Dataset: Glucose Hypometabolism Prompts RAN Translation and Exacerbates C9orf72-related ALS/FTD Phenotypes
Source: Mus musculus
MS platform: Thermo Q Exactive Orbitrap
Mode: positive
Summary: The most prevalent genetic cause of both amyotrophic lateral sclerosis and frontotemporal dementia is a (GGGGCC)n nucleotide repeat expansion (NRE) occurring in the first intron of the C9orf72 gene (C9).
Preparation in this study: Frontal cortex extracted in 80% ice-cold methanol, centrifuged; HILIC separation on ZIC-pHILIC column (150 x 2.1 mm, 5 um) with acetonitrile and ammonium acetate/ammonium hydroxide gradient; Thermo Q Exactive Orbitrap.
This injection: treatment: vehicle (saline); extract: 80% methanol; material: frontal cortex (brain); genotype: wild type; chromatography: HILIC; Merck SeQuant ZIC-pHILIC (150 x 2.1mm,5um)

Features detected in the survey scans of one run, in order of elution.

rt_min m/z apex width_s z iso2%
2.33 149.117 3.2e4 12 - -
2.33 192.101 3.1e4 12 - -
2.36 146.117 3.0e5 11 - -
2.36 209.138 1.4e5 9 - -
2.36 191.142 1.3e5 17 - -
2.36 226.164 1.2e5 9 - -
2.36 226.179 9.7e4 17 - -
2.36 168.138 9.4e4 37 - -
2.36 136.112 9.1e4 25 - -
2.36 268.174 7.5e4 12 - -
2.36 246.152 7.0e4 11 - -
2.36 258.278 4.6e4 25 - -
2.36 220.132 4.5e4 20 - -
2.36 209.164 4.4e4 23 - -
2.36 254.159 4.1e4 13 - -
2.36 237.195 3.2e4 23 - -
2.38 180.138 1.4e5 20 - -
2.38 117.091 1.3e5 13 - -
2.38 196.117 6.4e4 8 - -
2.38 190.122 5.8e4 25 - -
2.38 239.211 5.6e4 23 - -
2.38 224.148 3.4e4 8 - -
2.38 239.174 3.0e4 33 - -
2.38 242.210 2.7e4 9 - -
2.40 164.073 1.7e5 9 - -
2.40 167.154 1.6e5 17 - -
2.40 196.132 7.0e4 24 - -
2.40 194.084 6.6e4 11 - -
2.40 223.153 6.4e4 11 - -
2.40 207.148 4.8e4 19 - -
2.40 179.091 3.4e4 7 - -
2.40 218.116 3.1e4 8 - -
2.42 182.153 4.1e5 16 1 -
2.42 195.185 2.5e5 19 1 -
2.42 225.195 9.6e4 26 - -
2.42 371.226 4.2e4 13 - -
2.42 212.128 3.2e4 40 - -
2.42 186.091 2.6e4 11 - -
2.44 289.161 1.8e5 12 - -
2.44 327.200 1.1e5 11 - -
2.44 176.106 7.1e4 13 - -
2.44 153.102 7.1e4 37 - -
2.44 203.138 5.6e4 12 - -
2.44 214.143 4.6e4 45 - -
2.44 200.127 3.6e4 44 - -
2.44 201.138 3.4e4 25 - -
2.44 349.182 3.4e4 9 - -
2.44 274.273 3.2e4 19 - -
2.44 221.164 3.0e4 19 - -
2.44 153.076 2.8e4 164 - -
2.44 223.143 2.7e4 9 - -
2.47 267.179 3.4e5 11 1 -
2.47 284.206 2.7e5 11 1 -
2.47 184.169 1.0e5 52 - -
2.47 135.101 4.0e4 12 - -
2.47 253.163 2.6e4 8 - -
2.49 156.138 2.4e5 16 - -
2.49 166.122 1.8e5 21 - -
2.49 298.215 1.5e5 31 1 -
2.49 153.138 1.2e5 24 - -
2.49 212.019 9.1e4 9 - -
2.49 182.117 8.9e4 23 - -
2.49 178.122 6.9e4 20 - -
2.49 219.112 6.2e4 12 - -
2.49 198.127 4.0e4 57 - -
2.49 344.208 3.2e4 7 - -
2.49 514.320 2.8e4 9 - -
2.49 204.101 2.7e4 15 - -
2.49 209.128 2.6e4 44 - -
2.51 187.122 1.3e5 19 - -
2.51 370.257 1.3e5 12 1 -
2.51 211.180 8.4e4 23 - -
2.51 321.146 4.5e4 9 - -
2.51 145.133 3.4e4 32 - -
2.51 343.294 3.1e4 12 - -
2.51 214.252 2.6e4 42 - -
2.51 198.112 2.5e4 5 - -
2.53 283.174 4.0e5 9 1 -
2.53 305.156 8.2e4 8 - -
2.53 173.107 6.2e4 13 - -
2.53 167.117 5.7e4 74 - -
2.53 326.197 5.6e4 9 - -
2.53 174.091 3.2e4 25 - -
2.53 470.294 2.9e4 9 - -
2.53 148.075 2.8e4 9 - -
2.53 217.133 2.6e4 24 - -
2.56 246.242 1.1e5 16 - -
2.56 162.091 1.1e5 12 - -
2.56 188.106 5.2e4 28 - -
2.56 624.320 3.9e4 11 - -
2.56 189.123 2.7e4 8 - -
2.58 139.122 2.1e5 16 1 -
2.58 200.236 1.0e5 20 - -
2.58 196.096 9.8e4 12 - -
2.58 126.091 8.1e4 36 - -
2.58 580.294 6.4e4 13 - -
2.58 211.143 5.8e4 39 - -
2.58 294.205 3.3e4 21 - -
2.58 190.143 3.1e4 13 - -
2.60 152.106 2.7e5 21 1 -
2.60 209.200 9.2e4 20 - -
2.60 300.182 6.7e4 9 - -
2.60 320.293 5.3e4 36 - -
2.60 248.236 4.6e4 24 - -
2.60 272.130 4.5e4 9 - -
2.60 277.104 3.7e4 7 - -
2.60 238.127 2.7e4 17 - -
2.62 261.130 4.0e5 8 1 -
2.62 154.122 1.4e5 31 - -
2.62 164.106 9.0e4 17 - -
2.62 186.112 8.7e4 16 - -
2.62 282.171 5.0e4 7 - -
2.62 94.065 3.6e4 164 - -
2.62 297.201 3.5e4 7 - -
2.62 192.105 3.3e4 5 - -
2.62 179.117 3.3e4 39 - -
2.62 189.101 3.0e4 12 - -
2.62 127.061 2.8e4 96 - -
2.65 331.203 2.3e5 13 1 -
2.65 198.148 1.2e5 28 - -
2.65 536.268 8.0e4 12 1 -
2.65 184.132 7.9e4 40 - -
2.65 272.221 5.6e4 33 - -
2.65 238.164 4.5e4 12 - -
2.65 234.206 3.0e4 12 - -
2.65 158.081 2.8e4 28 - -
2.65 260.184 2.5e4 8 - -
2.67 280.189 3.5e4 19 - -
2.67 232.190 3.2e4 7 - -
2.67 254.222 3.1e4 7 - -
2.71 100.075 2.6e5 28 - -
2.71 185.091 5.6e4 12 - -
2.71 219.083 5.3e4 7 - -
2.71 157.083 2.7e4 5 - -
2.73 228.231 1.6e5 25 1 -
2.73 492.242 1.1e5 11 1 -
2.73 198.075 7.8e4 7 - -
2.73 204.105 5.1e4 8 - -
2.73 258.205 4.7e4 28 - -
2.73 106.065 4.7e4 15 - -
2.73 144.047 4.6e4 7 - -
2.73 208.127 3.7e4 167 - -
2.73 203.108 3.0e4 5 - -
2.73 260.221 2.9e4 15 - -
2.73 182.138 2.6e4 13 - -
2.73 160.133 2.6e4 32 - -
2.76 306.278 1.2e5 28 1 -
2.76 137.107 1.0e5 20 - -
2.76 133.085 1.0e5 9 - -
2.76 166.086 9.4e4 40 - -
2.76 233.078 8.1e4 7 - -
2.76 177.111 7.7e4 8 - -
2.76 253.174 7.2e4 7 - -
2.76 256.155 6.6e4 7 - -
2.76 181.096 3.4e4 36 - -
2.78 218.211 2.3e5 15 1 -
2.78 150.091 5.4e4 41 - -
2.78 194.102 4.7e4 8 - -
2.78 145.075 3.9e4 8 - -
2.78 338.234 3.9e4 17 - -
2.80 178.089 1.6e5 8 - -
2.80 183.112 1.5e5 13 - -
2.80 123.091 9.7e4 19 - -
2.80 279.136 9.1e4 12 - -
2.80 317.188 8.1e4 9 - -
2.80 130.122 4.8e4 19 - -
2.80 262.200 2.6e4 11 - -
2.82 128.106 2.4e5 23 - -
2.82 149.074 5.6e4 12 - -
2.82 182.190 2.9e4 16 - -
2.82 270.242 2.7e4 28 - -
2.85 183.149 1.8e5 15 - -
2.85 172.096 1.5e5 9 - -
2.85 170.117 1.1e5 37 - -
2.85 156.101 1.1e5 29 - -
2.85 234.221 1.1e5 24 1 -
2.85 448.216 8.1e4 9 - -
2.85 322.273 7.3e4 25 - -
2.85 244.034 7.1e4 7 - -
2.85 214.216 6.5e4 17 - -
2.85 203.007 5.7e4 7 - -
2.85 279.169 5.5e4 11 - -
2.85 296.134 4.2e4 9 - -
2.85 147.091 3.3e4 20 - -
2.85 256.226 3.2e4 31 - -
2.85 182.092 2.9e4 7 - -
2.85 301.118 2.9e4 8 - -
2.87 228.137 5.1e5 11 1 -
2.87 189.073 3.6e5 7 - -
2.87 139.086 1.4e5 9 - -
2.87 246.221 1.2e5 21 1 -
2.87 246.205 8.2e4 13 - -
2.87 186.221 7.1e4 20 - -
2.87 336.288 7.1e4 28 - -
2.87 290.247 6.2e4 27 - -
2.87 168.113 5.6e4 17 - -
2.87 133.076 5.0e4 12 - -
2.87 316.196 3.0e4 5 - -
2.87 163.086 2.7e4 20 - -
2.89 226.179 3.4e5 7 - -
2.89 278.247 2.5e5 20 1 -
2.89 110.060 1.8e5 11 - -
2.89 266.173 1.4e5 15 - -
2.89 144.101 1.1e5 46 - -
2.89 288.216 9.4e4 8 - -
2.89 377.315 8.4e4 20 - -
2.89 227.174 7.8e4 9 - -
2.89 305.151 7.6e4 5 - -
2.89 168.101 6.7e4 32 - -
2.89 173.128 6.3e4 11 - -
2.89 154.086 6.2e4 27 - -
2.89 181.133 6.1e4 12 - -
2.89 233.149 5.8e4 7 - -
2.89 208.205 5.6e4 20 - -
2.89 280.138 5.4e4 5 - -
2.89 285.093 5.3e4 5 - -
2.89 186.148 5.0e4 53 - -
2.89 185.128 4.5e4 17 - -
2.89 320.257 4.5e4 28 - -
2.89 242.138 4.3e4 9 - -
2.89 151.122 4.1e4 39 - -
2.89 180.174 4.1e4 13 - -
2.89 199.107 3.7e4 16 - -
2.89 109.076 3.3e4 152 - -
2.89 202.179 3.0e4 12 - -
2.89 375.299 2.8e4 13 - -
2.89 270.161 2.7e4 15 - -
2.89 201.123 2.6e4 9 - -
2.89 198.112 2.5e4 48 - -
2.91 169.133 3.3e5 9 - -
2.91 200.200 2.6e5 17 1 -
2.91 134.081 1.2e5 16 - -
2.91 183.076 1.2e5 9 - -
2.91 172.205 1.1e5 15 - -
2.91 287.232 1.1e5 8 - -
2.91 252.158 1.0e5 8 - -
2.91 245.185 9.5e4 5 - -
2.91 232.205 9.2e4 17 - -
2.91 302.242 8.7e4 5 - -
2.91 167.154 6.4e4 12 - -
2.91 404.190 6.0e4 5 - -
2.91 208.132 5.3e4 23 - -
2.91 142.159 5.2e4 16 - -
2.91 222.148 4.7e4 11 - -
2.91 335.220 4.6e4 8 - -
2.91 232.190 4.4e4 12 - -
2.91 174.112 4.3e4 54 - -
2.91 255.169 4.1e4 7 - -
2.91 242.210 3.7e4 24 - -
2.91 213.159 3.5e4 55 - -
2.91 182.081 3.2e4 17 - -
2.91 342.237 3.1e4 5 - -
2.93 111.091 3.6e5 13 1 -
2.93 220.205 2.7e5 19 1 -
2.93 230.174 1.7e5 8 - -
2.93 270.132 1.6e5 9 - -
2.93 165.102 1.4e5 11 - -
2.93 112.075 1.2e5 13 - -
2.93 323.108 1.1e5 5 - -
2.93 89.059 1.1e5 12 - -
2.93 226.216 1.1e5 21 - -
2.93 142.086 1.0e5 32 - -
2.93 248.200 8.5e4 17 - -
2.93 120.080 8.3e4 23 - -
2.93 353.231 8.0e4 7 - -
2.93 306.241 7.2e4 17 - -
2.93 238.106 5.9e4 8 - -
2.93 164.073 5.1e4 9 - -
2.93 227.138 4.3e4 9 - -
2.93 276.231 3.8e4 20 - -
2.93 388.268 3.0e4 9 - -
2.93 199.143 2.9e4 32 - -
2.93 334.272 2.8e4 17 - -
2.93 267.131 2.5e4 9 - -
2.93 265.154 2.5e4 8 - -
2.96 308.257 4.5e5 24 1 -
2.96 294.241 1.1e5 49 - -
2.96 262.215 9.9e4 25 - -
2.96 203.102 8.4e4 9 - -
2.96 248.163 6.3e4 12 - -
2.96 274.200 5.7e4 8 - -
2.96 114.055 4.3e4 174 - -
2.96 258.242 3.8e4 20 - -
2.96 292.226 3.8e4 53 - -
2.96 238.143 3.3e4 29 - -
2.96 490.284 2.7e4 5 - -
2.96 256.145 2.7e4 19 - -
2.98 253.190 6.8e4 21 - -
2.98 234.184 6.0e4 52 - -
2.98 125.090 5.9e4 21 - -
2.98 206.138 2.7e4 16 - -
3.02 218.189 5.6e4 35 - -
3.05 115.123 3.2e4 39 - -
3.07 168.945 3.2e4 56 - -
3.11 243.098 4.9e4 20 - -
3.14 260.184 1.5e5 56 - -
3.14 231.017 2.9e4 23 - -
3.14 126.074 2.7e4 33 - -
3.18 192.122 3.6e4 27 - -
3.20 86.023 3.0e4 63 - -
3.23 100.039 4.2e4 74 - -
3.33 298.095 3.3e5 31 1 7
3.37 220.169 1.4e5 45 1 -
3.37 123.048 8.9e4 19 - -
3.37 199.990 3.0e4 17 - -
3.37 160.042 2.8e4 16 - -
3.37 185.063 2.7e4 16 - -
3.39 166.049 2.8e4 17 - -
3.41 131.117 4.6e4 36 - -
3.41 79.021 4.6e4 20 - -
3.41 187.107 3.0e4 77 - -
3.41 172.111 2.5e4 31 - -
3.44 123.050 2.6e5 13 - -
3.44 184.060 2.5e5 20 - -
3.44 123.046 8.8e4 9 - -
3.44 151.086 7.1e4 38 - -
3.44 211.125 5.4e4 52 - -
3.44 146.059 2.8e4 25 - -
3.44 201.086 2.5e4 23 - -
3.46 190.107 4.9e4 23 - -
3.48 123.050 3.4e5 10 - -
3.48 123.058 3.2e5 23 - -
3.48 147.055 2.6e4 51 - -
3.50 113.070 1.7e5 25 - -
3.50 120.065 1.3e5 19 - -
3.52 125.059 1.2e5 21 - -
3.52 123.062 8.8e4 15 - -
3.52 140.143 3.5e4 36 - -
3.56 161.091 5.0e5 12 - -
3.56 139.122 6.5e4 32 - -
3.56 133.105 4.2e4 173 - -
3.58 280.226 4.3e5 53 1 -
3.58 124.052 3.9e5 24 1 -
3.58 236.200 2.8e5 40 1 -
3.58 192.174 2.2e5 28 - -
3.58 234.161 6.7e4 32 - -
3.58 79.041 4.7e4 23 - -
3.58 145.985 2.7e4 57 - -
3.58 328.221 2.7e4 54 - -
3.58 242.153 2.5e4 44 - -
3.60 144.174 1.5e5 23 1 -
3.60 174.184 2.8e4 30 - -
3.60 211.118 2.8e4 28 - -
3.62 115.050 4.0e4 27 - -
3.62 204.174 3.4e4 57 - -
3.62 106.045 3.2e4 157 - -
3.62 158.081 2.9e4 125 - -
3.64 123.064 5.6e4 21 - -
3.64 158.190 4.9e4 35 - -
3.64 162.095 4.3e4 18 - -
3.64 126.066 4.0e4 79 - -
3.64 230.247 3.2e4 44 - -
3.67 119.060 1.2e5 23 - -
3.67 157.097 5.9e4 45 - -
3.67 97.039 4.4e4 29 - -
3.67 136.039 3.9e4 18 - -
3.67 124.061 3.8e4 9 - -
3.67 151.061 2.5e4 33 - -
3.69 123.051 3.0e5 14 - -
3.69 154.049 1.8e5 18 1 -
3.69 144.065 1.4e5 28 - -
3.69 175.047 9.3e4 14 - -
3.69 76.039 4.1e4 164 - -
3.69 202.179 3.3e4 29 - -
3.69 213.127 3.2e4 32 - -
3.69 152.143 3.2e4 34 - -
3.69 134.044 3.0e4 152 - -
3.69 377.227 2.9e4 161 - -
3.71 177.065 1.7e5 17 1 -
3.71 241.203 2.8e4 24 - -
3.73 137.070 1.0e5 20 - -
3.73 150.127 9.4e4 25 - -
3.73 194.190 4.7e4 41 - -
3.73 150.077 4.7e4 17 - -
3.73 190.158 3.4e4 55 - -
3.73 193.177 3.1e4 33 - -
3.75 206.153 9.3e4 29 - -
3.75 278.210 7.4e4 79 - -
3.75 231.169 3.5e4 54 - -
3.77 239.174 4.6e5 30 1 -
3.77 150.058 2.0e5 18 - -
3.77 191.081 9.4e4 11 - -
3.77 143.117 8.9e4 21 - -
3.77 208.111 3.1e4 14 - -
3.77 261.188 2.5e4 53 - -
3.80 167.092 5.0e5 19 1 8
3.80 154.097 8.9e4 20 - -
3.80 264.195 6.6e4 41 - -
3.84 127.086 2.9e5 24 1 -
3.84 249.143 7.8e4 20 - -
3.84 169.057 4.2e4 16 - -
3.84 162.112 3.1e4 21 - -
3.86 147.076 2.5e5 20 - -
3.86 178.158 2.4e5 28 1 -
3.86 133.075 8.2e4 24 - -
3.89 224.127 5.8e4 38 - -
3.91 170.092 2.1e5 28 - -
3.91 186.184 1.2e5 72 - -
3.91 216.159 6.3e4 73 - -
3.91 134.071 3.7e4 38 - -
